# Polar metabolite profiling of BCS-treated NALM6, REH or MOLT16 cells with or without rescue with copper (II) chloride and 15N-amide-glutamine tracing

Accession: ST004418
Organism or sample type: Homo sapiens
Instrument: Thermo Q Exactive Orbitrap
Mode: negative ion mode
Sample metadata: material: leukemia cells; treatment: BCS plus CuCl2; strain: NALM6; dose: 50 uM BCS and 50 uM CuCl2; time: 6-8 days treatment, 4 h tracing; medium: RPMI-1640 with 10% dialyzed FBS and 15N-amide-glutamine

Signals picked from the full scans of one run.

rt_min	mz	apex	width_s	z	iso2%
6.19	229.978	4.6e5	6	-	-
6.19	365.975	4.5e5	6	-	-
6.19	305.979	4.1e5	9	-	-
6.23	395.168	3.0e6	7	-	-
6.23	321.985	2.6e6	4	-	-
6.23	245.015	2.1e6	6	-	-
6.23	395.995	1.9e6	7	-	-
6.23	373.022	1.7e6	6	-	-
6.23	379.978	1.5e6	7	-	-
6.23	593.982	1.4e6	6	-	-
6.23	408.047	1.3e6	4	-	-
6.23	378.970	1.1e6	4	-	-
6.23	584.978	1.0e6	4	-	-
6.23	395.757	8.9e5	9	-	-
6.23	289.038	8.1e5	8	-	-
6.23	310.977	7.8e5	5	-	-
6.23	382.982	6.4e5	10	-	-
6.23	369.002	4.8e5	6	-	-
6.26	269.039	2.5e6	6	1	-
6.26	258.091	2.0e6	7	-	-
6.26	138.992	5.8e5	7	-	-
6.26	261.990	5.1e5	5	-	-
6.26	259.964	3.4e5	6	-	-
6.28	347.026	8.4e5	10	-	-
6.28	259.871	3.4e5	7	-	-
6.28	124.996	2.7e6	7	-	-
6.28	121.001	2.4e6	7	-	-
6.28	259.970	1.8e6	6	-	-
6.28	198.015	1.6e6	6	-	-
6.28	165.998	1.4e6	6	-	-
6.28	292.965	1.2e6	3	-	-
6.28	139.024	1.1e6	7	-	-
6.28	189.993	1.1e6	7	-	-
6.28	130.089	7.5e5	6	-	-
6.28	259.966	7.4e5	3	-	-
6.28	289.983	5.2e5	6	-	-
6.30	242.177	2.6e5	4	-	-
6.30	353.008	2.4e5	4	-	-
6.31	164.990	2.8e6	7	-	-
6.31	135.988	2.7e6	7	-	-
6.31	216.979	2.5e6	7	-	-
6.31	230.982	2.5e6	12	-	-
6.31	201.993	2.3e6	7	-	-
6.31	394.753	2.1e6	3	-	-
6.31	204.979	1.8e6	7	-	-
6.31	212.985	1.8e6	6	-	-
6.31	162.003	1.7e6	6	-	-
6.31	123.016	1.5e6	6	-	-
6.31	175.011	1.5e6	7	-	-
6.31	134.009	1.0e6	7	-	-
6.31	257.959	9.9e5	9	-	-
6.31	212.018	8.9e5	6	-	-
6.31	206.991	8.8e5	6	-	-
6.31	182.996	8.6e5	7	-	-
6.31	177.980	8.2e5	6	-	-
6.31	128.037	7.9e5	6	-	-
6.31	175.026	7.4e5	6	-	-
6.31	228.997	5.2e5	11	-	-
6.31	226.019	5.1e5	4	-	-
6.31	247.977	4.5e5	4	-	-
6.31	293.176	3.5e5	4	-	-
6.31	305.979	3.4e5	10	-	-
6.31	338.958	3.2e5	4	-	-
6.31	306.848	3.1e5	4	-	-
6.31	365.975	2.3e5	3	-	-
6.33	217.987	2.7e6	7	1	-
6.33	203.995	2.4e6	7	-	-
6.33	145.016	2.2e6	7	-	-
6.33	148.995	1.3e6	7	-	-
6.33	139.987	8.9e5	6	-	-
6.33	257.876	8.1e5	3	-	-
6.33	94.996	6.3e5	7	-	-
6.33	200.014	6.2e5	6	-	-
6.33	243.985	6.0e5	9	-	-
6.33	126.987	5.1e5	6	-	-
6.33	275.005	4.7e5	5	-	-
6.33	257.951	4.4e5	7	-	-
6.33	226.997	3.5e5	4	-	-
6.33	259.095	3.3e5	4	-	-
6.36	229.960	2.6e6	6	-	-
6.36	230.010	1.4e6	6	-	-
6.36	258.969	6.9e5	7	-	-
6.36	229.999	4.2e5	6	-	-
6.36	236.969	1.5e5	7	-	-
6.40	586.993	2.0e6	4	-	-
6.41	228.979	1.1e6	4	-	-
6.41	247.978	2.7e5	3	-	-
6.41	306.846	2.6e5	5	-	-
6.41	259.875	2.5e5	3	-	-
6.43	379.007	1.6e6	4	-	-
6.43	366.987	1.1e6	3	-	-
6.43	321.001	7.4e5	7	-	-
6.43	234.986	6.0e5	6	-	-
6.43	260.969	4.7e5	6	-	-
6.43	241.021	4.4e5	4	-	-
6.43	286.972	2.9e5	6	-	-
6.43	309.993	2.9e5	5	-	-
6.43	226.019	2.2e5	7	-	-
6.48	292.965	9.7e5	7	-	-
6.51	229.959	2.3e6	7	-	-
